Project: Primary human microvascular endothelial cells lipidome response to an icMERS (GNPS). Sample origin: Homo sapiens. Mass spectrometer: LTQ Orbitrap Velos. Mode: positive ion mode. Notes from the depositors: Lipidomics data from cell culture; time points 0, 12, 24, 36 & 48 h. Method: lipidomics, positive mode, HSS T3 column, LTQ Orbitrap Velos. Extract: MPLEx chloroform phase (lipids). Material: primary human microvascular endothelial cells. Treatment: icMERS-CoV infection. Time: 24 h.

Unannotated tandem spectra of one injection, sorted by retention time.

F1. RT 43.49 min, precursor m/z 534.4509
518.3760 | 8%; 517.3755 | 30%; 516.4791 | 100%; 498.6746 | 10%; 489.3459 | 4%; 479.3091 | 8%; 478.4539 | 17%; 476.4272 | 9%; 475.4673 | 4%; 474.4188 | 4%; 450.4457 | 5%; 447.4550 | 14%; 405.3706 | 5%; 404.4312 | 4%; 306.8355 | 5%; 294.2764 | 4%; 278.1013 | 7%; 252.1039 | 5%

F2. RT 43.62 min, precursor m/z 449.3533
431.3768 | 93%; 413.4075 | 9%; 391.3687 | 12%; 309.1526 | 87%; 308.1805 | 66%; 307.1906 | 22%; 291.1293 | 62%; 290.1388 | 59%; 289.1045 | 32%; 151.0992 | 8%; 149.1033 | 8%; 143.1466 | 19%; 142.1263 | 75%; 141.1141 | 100%; 137.1532 | 5%; 123.1323 | 18%; 109.0856 | 8%; 99.0767 | 32%

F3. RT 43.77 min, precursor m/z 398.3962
381.3304 | 35%; 380.3683 | 100%; 356.3919 | 5%; 352.2705 | 9%; 343.1344 | 4%; 342.2856 | 8%; 299.2382 | 16%; 199.1467 | 3%

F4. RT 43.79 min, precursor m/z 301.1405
284.1950 | 64%; 282.7001 | 100%; 273.2752 | 14%; 264.9895 | 10%; 259.1954 | 24%; 245.1876 | 27%; 241.2927 | 44%; 240.2059 | 97%; 217.2566 | 25%; 209.1640 | 11%; 203.1831 | 24%; 201.1383 | 19%; 199.1548 | 24%; 189.2147 | 33%; 143.0918 | 9%; 137.1269 | 19%; 135.1610 | 9%; 94.8801 | 11%

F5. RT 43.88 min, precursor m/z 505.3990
496.9199 | 4%; 487.5510 | 100%; 486.4561 | 4%; 469.5453 | 12%; 459.5092 | 6%; 449.2997 | 14%; 417.4071 | 7%; 408.3096 | 5%; 407.2314 | 13%; 393.3196 | 10%; 389.3427 | 17%; 337.3624 | 5%; 325.2592 | 5%; 321.2077 | 4%; 279.2704 | 6%; 205.2142 | 4%; 191.2476 | 5%; 134.0026 | 4%

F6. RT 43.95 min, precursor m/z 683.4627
674.7948 | 14%; 666.4749 | 80%; 665.6024 | 85%; 647.5775 | 23%; 637.5757 | 15%; 627.4374 | 26%; 624.5866 | 61%; 623.5705 | 21%; 619.8059 | 17%; 609.6176 | 22%; 500.5443 | 22%; 427.3422 | 11%; 371.3208 | 11%; 370.4067 | 100%; 365.0496 | 14%; 311.2610 | 13%; 309.3458 | 11%; 184.0762 | 59%

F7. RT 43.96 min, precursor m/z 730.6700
730.6605 | 15%; 284.3308 | 10%; 186.0778 | 6%; 185.0768 | 20%; 184.0733 | 100%

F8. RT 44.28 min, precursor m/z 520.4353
503.3685 | 42%; 502.4795 | 100%; 484.4535 | 8%; 475.4438 | 4%; 474.4752 | 3%; 464.2902 | 13%; 462.3323 | 6%; 447.2811 | 11%; 418.3721 | 3%; 414.4366 | 7%; 413.6961 | 4%; 396.3826 | 4%; 264.3043 | 5%; 263.2350 | 3%; 251.0862 | 4%; 193.1793 | 5%; 151.1548 | 5%; 123.1050 | 3%

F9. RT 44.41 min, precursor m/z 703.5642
685.5426 | 20%; 186.0656 | 14%; 185.0188 | 30%; 184.0154 | 100%

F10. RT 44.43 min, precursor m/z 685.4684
674.1671 | 13%; 668.6372 | 71%; 667.6434 | 100%; 641.4885 | 13%; 640.6559 | 16%; 639.5774 | 19%; 629.5048 | 19%; 627.5654 | 28%; 626.4911 | 30%; 496.4283 | 29%; 431.0889 | 22%; 430.1362 | 24%; 429.1923 | 19%; 411.3402 | 15%; 384.3221 | 17%; 383.2845 | 35%; 370.3982 | 14%; 285.3302 | 14%

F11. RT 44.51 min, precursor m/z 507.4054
490.4783 | 4%; 489.4778 | 100%; 471.5439 | 8%; 451.3759 | 8%; 448.4938 | 5%; 447.4646 | 7%; 329.3817 | 4%; 183.2188 | 3%

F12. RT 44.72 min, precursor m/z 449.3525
431.4470 | 41%; 391.4624 | 9%; 309.2058 | 33%; 308.1624 | 30%; 307.1729 | 8%; 291.1410 | 87%; 290.1776 | 91%; 289.1741 | 37%; 151.0784 | 5%; 149.0797 | 6%; 143.1574 | 15%; 142.1289 | 70%; 141.1185 | 100%; 123.0922 | 7%; 100.0936 | 15%; 99.1011 | 25%; 86.1118 | 13%; 85.0845 | 36%

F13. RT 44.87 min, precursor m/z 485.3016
468.4125 | 91%; 467.4623 | 100%; 466.5104 | 41%; 450.4630 | 17%; 449.7818 | 13%; 430.3578 | 7%; 429.3665 | 49%; 427.2578 | 7%; 411.3438 | 6%; 401.4092 | 6%; 397.3989 | 11%; 380.0031 | 7%; 359.4294 | 7%; 354.2214 | 6%; 341.2664 | 7%; 340.3766 | 15%; 229.2234 | 7%; 149.0362 | 8%

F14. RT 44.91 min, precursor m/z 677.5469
186.0777 | 13%; 185.0769 | 31%; 184.0734 | 100%

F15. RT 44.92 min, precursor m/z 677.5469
659.5380 | 18%; 621.3616 | 7%; 555.4493 | 5%; 186.0599 | 14%; 185.0337 | 33%; 184.0379 | 100%

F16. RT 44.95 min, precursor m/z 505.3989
498.1113 | 42%; 494.3223 | 70%; 461.2812 | 15%; 449.3921 | 81%; 421.4290 | 45%; 417.4319 | 100%; 401.6807 | 69%; 392.4713 | 17%; 349.3412 | 27%; 305.2474 | 16%; 303.1809 | 34%; 300.3001 | 27%; 281.0752 | 19%; 270.1337 | 13%; 253.2794 | 16%; 235.2629 | 48%; 181.1036 | 47%; 163.1118 | 88%

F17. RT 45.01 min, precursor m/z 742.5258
734.6961 | 58%; 733.9890 | 100%; 726.2818 | 12%; 725.5714 | 52%; 724.6721 | 50%; 712.3538 | 22%; 697.6223 | 13%; 684.6238 | 19%; 683.5264 | 34%; 615.1210 | 11%; 601.5746 | 60%; 379.3127 | 13%; 311.3358 | 69%; 284.2864 | 52%; 283.2834 | 83%; 255.2467 | 52%; 227.2417 | 51%; 184.0879 | 22%

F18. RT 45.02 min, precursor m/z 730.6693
284.3306 | 6%; 186.0778 | 6%; 185.0770 | 20%; 184.0733 | 100%

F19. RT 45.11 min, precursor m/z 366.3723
366.3752 | 100%; 349.3465 | 22%; 331.3359 | 24%; 177.1639 | 5%; 163.1481 | 7%; 149.1325 | 10%; 142.1227 | 7%; 135.1169 | 11%; 128.1070 | 9%; 125.0960 | 5%; 123.1169 | 7%; 121.1011 | 7%; 114.0913 | 10%; 111.1167 | 12%; 109.1010 | 10%; 100.0755 | 8%; 97.1009 | 17%; 95.0853 | 11%

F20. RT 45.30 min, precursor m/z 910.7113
650.5184 | 11%; 628.5418 | 6%; 341.3052 | 6%; 284.0219 | 15%; 283.0187 | 100%; 265.0118 | 4%; 255.2329 | 3%

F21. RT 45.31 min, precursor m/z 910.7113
893.7928 | 3%; 874.1223 | 3%; 669.7225 | 5%; 651.7001 | 78%; 650.5818 | 100%; 649.5660 | 16%; 629.6929 | 10%; 628.6615 | 8%; 627.6896 | 5%; 287.0901 | 3%; 284.0433 | 4%; 283.0118 | 29%

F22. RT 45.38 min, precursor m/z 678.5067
623.4561 | 3%; 340.3629 | 30%; 185.0496 | 18%; 184.0768 | 100%

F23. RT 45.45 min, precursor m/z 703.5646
685.6403 | 20%; 186.0775 | 12%; 185.0545 | 27%; 184.0783 | 100%

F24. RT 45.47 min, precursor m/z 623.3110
614.9865 | 5%; 606.3317 | 100%; 605.7288 | 56%; 604.6033 | 14%; 588.5490 | 6%; 587.6816 | 3%; 567.2973 | 87%; 565.4032 | 7%; 563.3340 | 6%; 559.5140 | 3%; 511.3247 | 7%; 321.9818 | 44%; 309.2260 | 3%; 267.2370 | 57%

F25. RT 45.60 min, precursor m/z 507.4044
490.3964 | 4%; 489.4683 | 100%; 488.4891 | 5%; 471.4074 | 11%; 462.5113 | 4%; 461.4228 | 10%; 451.3820 | 10%; 447.3471 | 4%; 329.3616 | 9%; 328.3991 | 5%

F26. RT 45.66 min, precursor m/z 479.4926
462.3820 | 43%; 461.4606 | 52%; 460.5534 | 3%; 443.4505 | 4%; 434.3215 | 9%; 433.4124 | 100%; 423.2462 | 14%; 405.4842 | 13%; 404.7339 | 3%; 141.1795 | 3%; 140.1184 | 87%

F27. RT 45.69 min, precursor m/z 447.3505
307.1706 | 21%; 289.0489 | 100%; 149.0207 | 6%; 141.1131 | 70%; 99.1344 | 17%

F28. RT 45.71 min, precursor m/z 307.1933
289.1399 | 31%; 251.0630 | 11%; 249.1790 | 4%; 167.0257 | 34%; 148.9933 | 100%; 141.0779 | 24%; 99.1099 | 9%

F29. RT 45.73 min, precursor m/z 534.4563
517.4013 | 30%; 516.5033 | 100%; 499.3647 | 4%; 479.2572 | 11%; 478.3721 | 10%; 477.5239 | 4%; 476.5409 | 5%; 474.5641 | 6%; 447.5000 | 13%; 423.3440 | 8%; 422.3184 | 3%; 378.4467 | 3%; 227.2856 | 4%

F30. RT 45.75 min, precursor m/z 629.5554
611.5928 | 11%; 571.4799 | 4%; 517.5018 | 3%; 345.2823 | 6%; 343.3631 | 8%; 342.3577 | 17%; 341.2930 | 100%; 315.3713 | 5%; 271.2924 | 7%
